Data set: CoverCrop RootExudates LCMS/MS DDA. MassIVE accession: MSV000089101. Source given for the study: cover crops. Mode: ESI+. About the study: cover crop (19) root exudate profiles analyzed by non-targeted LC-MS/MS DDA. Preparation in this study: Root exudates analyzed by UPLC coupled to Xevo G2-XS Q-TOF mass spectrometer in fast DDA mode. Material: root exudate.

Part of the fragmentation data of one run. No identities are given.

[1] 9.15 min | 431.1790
373.230 ... 7
371.189 ... 13
371.177 ... 10
369.204 ... 18
320.096 ... 7
320.085 ... 9
319.081 ... 100
301.146 ... 11
301.069 ... 6
257.083 ... 7
249.127 ... 10
171.065 ... 17
153.053 ... 4
149.024 ... 5

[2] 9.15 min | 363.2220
363.217 ... 100
335.210 ... 27
317.274 ... 26
309.108 ... 24
305.211 ... 41
263.175 ... 29
249.154 ... 30
152.106 ... 32
150.065 ... 33
141.127 ... 24
135.080 ... 26
133.109 ... 37
114.096 ... 26
100.119 ... 26

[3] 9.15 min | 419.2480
402.214 ... 33
401.258 ... 48
362.248 ... 53
361.236 ... 65
331.268 ... 34
331.254 ... 33
323.117 ... 57
301.176 ... 57
300.292 ... 31
249.101 ... 30
248.093 ... 100
149.019 ... 36
135.086 ... 45
135.081 ... 33

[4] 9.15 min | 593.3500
593.341 ... 100
576.227 ... 11
553.288 ... 13
489.799 ... 9
416.684 ... 12
405.728 ... 9
393.241 ... 9
340.165 ... 8
303.143 ... 16
254.142 ... 11
219.103 ... 9
193.133 ... 25
107.059 ... 27
83.088 ... 18

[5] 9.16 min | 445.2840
428.277 ... 56
427.249 ... 60
409.270 ... 66
405.262 ... 100
359.192 ... 73
345.205 ... 99
317.176 ... 49
256.148 ... 99
235.176 ... 49
233.082 ... 60
219.111 ... 48
207.100 ... 61
207.071 ... 68
183.070 ... 84

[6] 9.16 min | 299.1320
282.056 ... 43
272.206 ... 48
248.055 ... 56
228.174 ... 37
189.125 ... 39
169.110 ... 99
161.077 ... 41
145.104 ... 38
139.084 ... 100
137.056 ... 47
135.085 ... 37
112.072 ... 50
106.066 ... 98
83.087 ... 43

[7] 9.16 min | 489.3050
408.153 ... 50
408.131 ... 66
403.199 ... 84
402.302 ... 48
401.313 ... 59
391.279 ... 42
367.104 ... 100
366.110 ... 67
325.259 ... 42
300.236 ... 48
298.105 ... 56
288.157 ... 54
272.165 ... 42
167.146 ... 41

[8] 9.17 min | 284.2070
284.204 ... 17
268.133 ... 32
253.109 ... 29
253.098 ... 17
239.093 ... 20
227.174 ... 16
226.168 ... 40
226.159 ... 16
225.076 ... 19
199.140 ... 25
199.131 ... 48
185.127 ... 100
185.116 ... 71
119.087 ... 20

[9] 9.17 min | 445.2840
405.253 ... 89
404.233 ... 100
393.234 ... 50
385.249 ... 54
374.275 ... 41
357.270 ... 62
346.200 ... 53
331.206 ... 44
317.139 ... 81
317.126 ... 41
303.197 ... 59
258.166 ... 40
251.170 ... 55
112.119 ... 52

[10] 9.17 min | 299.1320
287.120 ... 28
282.195 ... 27
244.150 ... 100
229.183 ... 30
181.060 ... 28
175.125 ... 27
172.974 ... 26
172.110 ... 55
168.098 ... 29
158.097 ... 35
147.111 ... 34
145.108 ... 41
135.078 ... 35
132.102 ... 55

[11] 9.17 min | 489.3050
472.238 ... 62
471.273 ... 56
449.289 ... 56
413.246 ... 46
408.146 ... 67
408.119 ... 47
403.201 ... 46
402.303 ... 84
402.270 ... 50
399.325 ... 53
367.102 ... 100
365.152 ... 86
112.112 ... 81
107.094 ... 74

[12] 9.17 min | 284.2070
239.088 ... 15
227.178 ... 10
212.144 ... 11
199.150 ... 10
199.134 ... 26
198.144 ... 10
198.131 ... 24
186.126 ... 11
185.131 ... 37
185.120 ... 100
171.117 ... 16
142.077 ... 10
135.113 ... 9
117.004 ... 10

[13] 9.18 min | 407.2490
407.247 ... 9
390.272 ... 22
389.271 ... 100
345.277 ... 17
319.264 ... 36
277.122 ... 10
261.189 ... 14
221.136 ... 13
218.120 ... 11
204.989 ... 11
181.107 ... 9
135.093 ... 11
111.010 ... 24
81.043 ... 14

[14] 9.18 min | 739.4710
739.482 ... 100
719.393 ... 3
708.284 ... 2
677.266 ... 2
625.498 ... 2
529.251 ... 2
505.490 ... 2
477.250 ... 2
441.103 ... 2
428.738 ... 2
394.179 ... 2
385.158 ... 2
344.102 ... 2
89.062 ... 5

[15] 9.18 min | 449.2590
432.300 ... 51
422.220 ... 53
409.226 ... 51
403.296 ... 94
403.280 ... 76
400.311 ... 88
316.224 ... 64
311.211 ... 51
290.225 ... 70
240.974 ... 50
227.091 ... 100
193.127 ... 50
123.127 ... 81
100.117 ... 52

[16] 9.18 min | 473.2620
473.255 ... 54
457.284 ... 16
412.297 ... 7
391.231 ... 12
352.139 ... 9
351.149 ... 14
351.127 ... 100
313.267 ... 6
313.113 ... 5
293.164 ... 5
187.128 ... 7
183.070 ... 5
177.136 ... 8
111.086 ... 6

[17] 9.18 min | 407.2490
390.276 ... 15
389.280 ... 36
389.265 ... 100
363.254 ... 9
349.223 ... 13
348.213 ... 11
345.287 ... 11
345.126 ... 11
319.263 ... 32
277.224 ... 16
258.248 ... 11
236.170 ... 9
97.064 ... 11
83.085 ... 10

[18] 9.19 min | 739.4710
730.872 ... 100
730.558 ... 59
715.878 ... 45
680.858 ... 43
616.516 ... 48
596.349 ... 48
573.828 ... 47
547.338 ... 53
542.092 ... 63
536.799 ... 38
466.121 ... 42
461.264 ... 43
318.209 ... 71
256.126 ... 62

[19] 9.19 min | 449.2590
431.291 ... 62
431.269 ... 100
431.229 ... 57
409.198 ... 48
402.314 ... 51
389.260 ... 95
389.166 ... 41
388.263 ... 50
387.328 ... 67
361.271 ... 50
265.197 ... 44
215.174 ... 77
159.095 ... 42
149.124 ... 36

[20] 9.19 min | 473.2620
456.286 ... 5
433.252 ... 7
429.278 ... 5
415.249 ... 6
415.236 ... 4
356.268 ... 4
351.131 ... 100
319.191 ... 6
231.201 ... 8
229.087 ... 5
213.126 ... 4
151.122 ... 4
147.128 ... 4
123.124 ... 6

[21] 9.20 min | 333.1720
276.104 ... 100
205.123 ... 3
171.122 ... 3
152.124 ... 5
121.040 ... 3
91.054 ... 4

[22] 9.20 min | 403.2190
363.247 ... 94
363.212 ... 97
363.179 ... 80
362.200 ... 70
358.233 ... 72
327.806 ... 100
304.242 ... 87
265.180 ... 62
257.162 ... 71
255.060 ... 67
184.052 ... 67
177.089 ... 61
175.111 ... 75
109.101 ... 68

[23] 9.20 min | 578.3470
578.341 ... 100
576.321 ... 10
560.386 ... 9
549.078 ... 5
535.239 ... 9
517.363 ... 6
468.212 ... 6
399.324 ... 7
398.336 ... 8
286.175 ... 8
262.136 ... 6
139.086 ... 6
109.069 ... 6
83.089 ... 8

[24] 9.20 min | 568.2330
527.285 ... 80
527.267 ... 72
517.837 ... 59
508.342 ... 61
440.262 ... 69
297.152 ... 71
289.125 ... 82
282.281 ... 89
277.192 ... 74
242.159 ... 87
219.172 ... 77
197.156 ... 100
190.170 ... 57
190.126 ... 64

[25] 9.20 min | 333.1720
316.304 ... 4
293.187 ... 5
288.225 ... 5
276.117 ... 20
276.102 ... 100
270.196 ... 4
191.115 ... 5
166.163 ... 4
159.110 ... 6
123.102 ... 5
121.109 ... 5
107.090 ... 5
97.078 ... 4
81.079 ... 4

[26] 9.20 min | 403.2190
372.250 ... 28
363.255 ... 100
363.244 ... 58
363.175 ... 33
359.251 ... 37
345.213 ... 79
344.227 ... 48
343.221 ... 35
326.210 ... 32
273.032 ... 26
266.192 ... 26
235.127 ... 29
132.110 ... 31
81.074 ... 30

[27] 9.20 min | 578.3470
561.347 ... 70
553.324 ... 51
548.859 ... 39
481.185 ... 53
449.212 ... 39
416.341 ... 94
415.040 ... 37
409.206 ... 33
398.324 ... 78
398.308 ... 38
389.200 ... 36
337.200 ... 100
175.137 ... 45
169.094 ... 38

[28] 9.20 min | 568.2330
493.228 ... 52
469.288 ... 100
450.317 ... 30
446.245 ... 59
437.815 ... 49
415.281 ... 31
383.128 ... 35
356.205 ... 41
338.208 ... 33
315.181 ... 37
235.217 ... 45
219.094 ... 34
180.141 ... 32
117.094 ... 44

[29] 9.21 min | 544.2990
527.335 ... 33
527.316 ... 100
498.382 ... 91
470.261 ... 47
454.268 ... 40
397.229 ... 36
391.228 ... 48
370.207 ... 43
363.193 ... 37
305.219 ... 58
305.159 ... 44
135.082 ... 51
119.092 ... 43
105.070 ... 44

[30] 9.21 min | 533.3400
518.307 ... 65
515.339 ... 87
515.264 ... 58
493.149 ... 100
489.348 ... 71
484.463 ... 66
453.243 ... 80
451.216 ... 58
341.171 ... 95
238.237 ... 64
215.116 ... 63
191.108 ... 87
159.082 ... 74
89.069 ... 59

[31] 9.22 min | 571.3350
554.300 ... 71
535.370 ... 58
531.287 ... 61
530.141 ... 55
503.286 ... 100
494.228 ... 84
465.297 ... 50
438.267 ... 53
437.010 ... 54
366.708 ... 51
328.172 ... 51
179.067 ... 87
157.103 ... 62
133.084 ... 91

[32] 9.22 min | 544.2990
527.264 ... 100
526.389 ... 57
526.310 ... 48
503.235 ... 63
480.320 ... 49
469.205 ... 69
462.219 ... 41
394.296 ... 47
385.734 ... 50
329.133 ... 52
175.127 ... 69
138.100 ... 43
131.076 ... 50
119.088 ... 44

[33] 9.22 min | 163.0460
136.029 ... 8
123.087 ... 5
119.089 ... 10
106.037 ... 7
105.074 ... 5
105.034 ... 100
104.011 ... 4
92.058 ... 5
91.053 ... 5
82.015 ... 4
81.935 ... 4
77.042 ... 38
77.037 ... 70
63.943 ... 4

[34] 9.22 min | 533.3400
516.388 ... 56
495.245 ... 96
493.179 ... 77
477.731 ... 78
450.242 ... 61
435.279 ... 87
434.192 ... 56
405.228 ... 100
386.216 ... 75
303.162 ... 66
297.199 ... 58
278.157 ... 61
261.141 ... 67
229.040 ... 54

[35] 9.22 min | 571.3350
553.370 ... 40
553.333 ... 100
535.389 ... 58
505.829 ... 44
468.268 ... 60
416.077 ... 78
413.297 ... 41
379.228 ... 39
375.264 ... 50
322.253 ... 41
305.258 ... 63
185.049 ... 50
138.095 ... 42
89.061 ... 74

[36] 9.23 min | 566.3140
557.300 ... 90
483.252 ... 49
451.173 ... 66
431.341 ... 100
389.168 ... 57
347.258 ... 100
325.155 ... 74
314.141 ... 49
256.164 ... 54
223.130 ... 51
220.072 ... 49
200.125 ... 74
138.141 ... 72
133.086 ... 59

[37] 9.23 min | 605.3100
582.840 ... 43
561.353 ... 37
523.298 ... 48
480.264 ... 38
469.289 ... 37
466.215 ... 40
465.238 ... 51
423.257 ... 53
417.064 ... 36
186.098 ... 56
179.103 ... 39
149.032 ... 45
123.083 ... 40
119.093 ... 100

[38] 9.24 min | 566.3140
548.322 ... 66
534.314 ... 70
532.307 ... 71
506.317 ... 58
504.310 ... 56
503.353 ... 58
434.351 ... 66
425.203 ... 60
343.305 ... 66
304.198 ... 65
268.308 ... 100
241.116 ... 58
224.139 ... 66
149.060 ... 57

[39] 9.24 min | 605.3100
588.338 ... 56
571.345 ... 57
559.330 ... 63
545.354 ... 74
515.839 ... 65
465.243 ... 100
443.253 ... 56
439.228 ... 54
424.744 ... 52
421.187 ... 61
405.224 ... 51
396.273 ... 50
281.138 ... 50
147.089 ... 54

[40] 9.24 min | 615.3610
563.369 ... 94
557.323 ... 51
554.382 ... 49
519.280 ... 67
516.286 ... 50
515.301 ... 57
457.210 ... 100
433.166 ... 52
397.172 ... 71
363.209 ... 46
237.175 ... 77
179.134 ... 69
146.097 ... 87
133.088 ... 82

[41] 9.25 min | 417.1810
380.390 ... 65
359.234 ... 58
335.163 ... 53
331.187 ... 54
298.289 ... 100
273.159 ... 44
225.174 ... 53
203.112 ... 66
189.028 ... 47
187.076 ... 51
173.144 ... 40
151.120 ... 47
133.100 ... 43
109.107 ... 59

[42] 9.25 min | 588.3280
571.355 ... 54
571.324 ... 79
507.756 ... 61
399.226 ... 48
389.181 ... 100
389.165 ... 81
365.212 ... 42
322.125 ... 41
207.073 ... 47
175.114 ... 57
175.086 ... 49
161.133 ... 41
155.094 ... 48
133.082 ... 58

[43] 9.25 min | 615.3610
597.414 ... 81
568.017 ... 67
519.386 ... 60
406.752 ... 71
357.139 ... 63
341.196 ... 63
307.208 ... 68
295.160 ... 71
278.147 ... 76
205.146 ... 89
166.090 ... 81
161.144 ... 78
135.076 ... 100
89.058 ... 67

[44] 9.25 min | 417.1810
374.276 ... 46
371.278 ... 21
359.218 ... 44
336.167 ... 25
335.166 ... 24
335.148 ... 18
324.095 ... 20
305.101 ... 43
298.284 ... 100
297.278 ... 95
275.166 ... 34
266.204 ... 22
251.169 ... 24
107.052 ... 20

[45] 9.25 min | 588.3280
556.258 ... 54
554.373 ... 32
547.243 ... 31
499.214 ... 32
441.266 ... 64
438.289 ... 62
407.125 ... 31
393.138 ... 47
389.179 ... 100
357.151 ... 39
305.201 ... 31
266.130 ... 38
134.097 ... 37
133.091 ... 34

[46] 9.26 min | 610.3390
600.342 ... 41
591.659 ... 48
575.451 ... 58
575.405 ... 61
571.366 ... 55
569.285 ... 46
553.271 ... 47
514.237 ... 57
315.146 ... 100
191.184 ... 45
164.089 ... 71
142.088 ... 91
91.058 ... 43
89.062 ... 50

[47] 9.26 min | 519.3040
504.264 ... 24
501.324 ... 28
461.287 ... 34
460.261 ... 25
460.247 ... 26
392.160 ... 51
364.183 ... 18
351.128 ... 100
349.213 ... 16
349.184 ... 22
319.183 ... 17
301.292 ... 20
152.074 ... 15
84.087 ... 32

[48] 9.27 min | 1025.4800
1025.467 ... 100
1017.000 ... 2
969.800 ... 2
963.381 ... 2
713.377 ... 3
708.306 ... 4
692.347 ... 6
692.319 ... 6
691.308 ... 32
691.271 ... 3
636.319 ... 2
357.174 ... 2
357.152 ... 6
355.150 ... 3

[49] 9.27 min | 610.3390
592.375 ... 79
569.309 ... 100
555.255 ... 53
528.340 ... 73
489.709 ... 61
413.289 ... 66
357.139 ... 58
342.271 ... 89
341.178 ... 58
291.179 ... 61
287.894 ... 63
247.209 ... 52
152.105 ... 64
133.063 ... 64

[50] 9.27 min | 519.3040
501.365 ... 16
475.220 ... 14
461.294 ... 16
457.303 ... 20
423.248 ... 17
403.174 ... 18
396.123 ... 14
392.362 ... 18
392.157 ... 58
379.194 ... 14
352.147 ... 14
351.129 ... 100
345.179 ... 14
143.078 ... 14

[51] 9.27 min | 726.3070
726.307 ... 100
708.343 ... 20
685.289 ... 86
644.273 ... 26
623.344 ... 20
622.705 ... 25
559.290 ... 25
555.891 ... 34
509.261 ... 32
492.355 ... 31
419.161 ... 21
415.245 ... 23
357.139 ... 20
323.253 ... 22

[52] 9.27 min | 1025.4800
1025.466 ... 100
914.721 ... 4
903.166 ... 1
820.406 ... 2
799.761 ... 1
737.859 ... 2
714.324 ... 1
693.308 ... 2
692.318 ... 4
691.325 ... 4
691.302 ... 10
666.275 ... 2
550.778 ... 2
357.154 ... 2

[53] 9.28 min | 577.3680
560.300 ... 43
559.424 ... 49
534.330 ... 40
533.271 ... 40
519.512 ... 100
516.353 ... 43
512.724 ... 39
497.319 ... 51
465.333 ... 43
403.344 ... 45
268.867 ... 41
268.216 ... 37
153.055 ... 43
149.023 ... 71

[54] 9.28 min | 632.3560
621.843 ... 23
615.379 ... 23
592.347 ... 100
591.348 ... 44
535.448 ... 26
399.255 ... 34
337.175 ... 35
293.187 ... 28
207.101 ... 25
199.132 ... 25
179.130 ... 32
177.117 ... 45
133.083 ... 23
87.045 ... 24

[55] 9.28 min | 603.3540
586.235 ... 53
585.260 ... 50
563.326 ... 51
560.746 ... 45
559.773 ... 100
555.326 ... 45
448.680 ... 41
403.203 ... 56
292.011 ... 63
272.199 ... 37
264.155 ... 40
259.144 ... 73
187.101 ... 38
182.196 ... 66

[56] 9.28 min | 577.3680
535.251 ... 90
489.300 ... 55
462.221 ... 71
455.079 ... 48
415.120 ... 72
407.238 ... 46
375.255 ... 54
365.340 ... 96
353.220 ... 49
322.261 ... 57
292.224 ... 54
215.176 ... 55
211.099 ... 78
199.176 ... 100

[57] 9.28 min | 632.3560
613.366 ... 49
610.345 ... 53
608.231 ... 47
596.360 ... 48
564.042 ... 54
537.380 ... 52
519.327 ... 76
500.322 ... 68
445.280 ... 46
266.220 ... 60
240.230 ... 67
151.084 ... 53
123.124 ... 66
89.061 ... 100

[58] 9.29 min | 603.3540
603.354 ... 100
577.872 ... 3
553.275 ... 3
521.262 ... 5
515.266 ... 5
505.754 ... 5
448.364 ... 4
424.282 ... 3
387.264 ... 3
379.207 ... 3
372.006 ... 4
337.688 ... 5
276.147 ... 5
176.105 ... 3

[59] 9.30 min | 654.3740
654.379 ... 100
645.898 ... 5
636.365 ... 6
615.313 ... 6
552.201 ... 5
539.242 ... 8
538.167 ... 5
478.125 ... 5
468.258 ... 4
417.133 ... 6
404.171 ... 5
285.132 ... 5
248.205 ... 4
199.122 ... 5

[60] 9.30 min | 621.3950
604.381 ... 30
542.588 ... 30
535.343 ... 28
485.745 ... 30
416.226 ... 27
399.248 ... 27
397.139 ... 32
381.258 ... 28
329.186 ... 27
285.220 ... 27
255.169 ... 25
194.057 ... 30
146.101 ... 28
125.104 ... 100
